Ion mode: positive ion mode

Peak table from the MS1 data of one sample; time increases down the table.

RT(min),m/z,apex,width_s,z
16.01,602.570,5.6e1,5,-
16.01,565.556,5.5e1,16,-
16.01,589.546,4.2e1,9,-
16.01,521.477,2.3e1,5,-
16.01,505.464,1.6e1,5,-
16.01,733.728,1.5e1,3,-
16.01,708.503,1.4e1,3,-
16.02,588.559,5.4e1,8,-
16.02,553.552,4.4e1,4,-
16.02,140.999,3.9e1,5,-
16.02,651.664,3.9e1,6,-
16.02,561.524,3.7e1,6,-
16.02,625.650,2.7e1,7,-
16.02,627.562,2.2e1,7,-
16.02,142.992,2.1e1,10,-
16.02,600.428,1.5e1,5,-
16.02,610.635,5.9e1,14,-
16.02,570.603,3.8e1,4,-
16.02,407.338,2.2e1,6,-
16.02,654.584,2.0e1,4,-
16.02,556.460,1.9e1,5,-
16.02,454.429,1.3e1,4,-
16.03,548.520,5.1e1,5,-
16.03,245.886,2.4e1,3,-
16.04,583.603,3.5e1,3,-
16.04,612.570,2.7e1,5,-
16.04,514.525,1.9e1,5,-
16.04,687.675,1.7e1,4,-
16.04,115.966,1.7e1,8,-
16.04,500.533,1.3e1,5,-
16.05,563.533,3.9e1,3,-
16.05,577.554,3.8e1,2,-
16.05,589.560,3.5e1,3,-
16.05,399.308,2.5e1,5,-
16.06,534.512,4.3e1,5,-
16.06,661.655,3.5e1,5,-
16.06,518.483,2.6e1,5,-
16.06,223.990,2.5e1,6,-
16.06,103.963,2.2e1,5,-
16.06,149.029,1.6e1,4,-
16.06,751.507,1.4e1,5,-
16.06,715.665,1.2e1,4,-
16.06,408.378,1.1e1,6,-
16.07,539.530,4.0e1,4,-
16.07,569.591,3.6e1,10,-
16.07,182.190,3.4e1,3,-
16.07,484.497,1.9e1,5,-
16.07,105.957,1.5e1,7,-
16.07,138.980,1.5e1,4,-
16.07,124.088,8.1e0,4,-
16.08,621.611,5.9e1,13,-
16.08,567.571,5.6e1,25,-
16.08,668.641,3.9e1,5,-
16.08,496.481,3.6e1,12,-
16.08,688.674,3.2e1,3,-
16.08,557.465,1.7e1,5,-
16.08,513.528,1.7e1,4,-
16.08,579.565,5.2e1,13,-
16.08,609.622,4.8e1,10,-
16.08,532.488,2.8e1,4,-
16.08,714.681,2.7e1,3,-
16.08,708.523,1.8e1,4,-
16.09,605.592,6.0e1,7,-
16.09,524.531,5.9e1,3,-
16.09,630.613,5.1e1,3,-
16.09,548.525,5.1e1,6,-
16.09,698.658,4.2e1,9,-
16.09,665.682,3.4e1,3,-
16.09,556.580,3.3e1,7,-
16.09,615.571,3.2e1,8,-
16.09,339.352,2.6e1,4,-
16.09,482.476,2.0e1,5,-
16.09,100.011,1.6e1,5,-
16.10,579.577,4.6e1,4,-
16.10,520.485,3.5e1,5,-
16.10,535.505,2.8e1,5,-
16.10,506.477,2.6e1,5,-
16.10,689.668,2.4e1,5,-
16.11,646.635,6.1e1,5,-
16.11,658.628,5.2e1,18,-
16.11,522.504,4.7e1,10,-
16.11,540.558,4.6e1,9,-
16.11,545.474,2.5e1,6,-
16.11,533.491,1.7e1,5,-
16.11,101.507,1.2e1,6,-
16.12,588.550,6.0e1,6,-
16.12,619.600,5.0e1,20,-
16.12,560.531,4.2e1,7,-
16.12,357.269,2.9e1,4,-
16.12,473.350,2.1e1,4,-
16.12,697.680,2.0e1,4,-
16.12,724.696,1.9e1,6,-
16.12,481.453,1.3e1,5,-
16.13,602.566,5.5e1,4,-
16.13,534.506,4.1e1,7,-
16.13,649.640,3.2e1,10,-
16.13,720.733,2.7e1,3,-
16.13,544.484,2.4e1,5,-
16.13,136.027,1.6e1,10,-
16.13,633.626,3.9e1,6,-
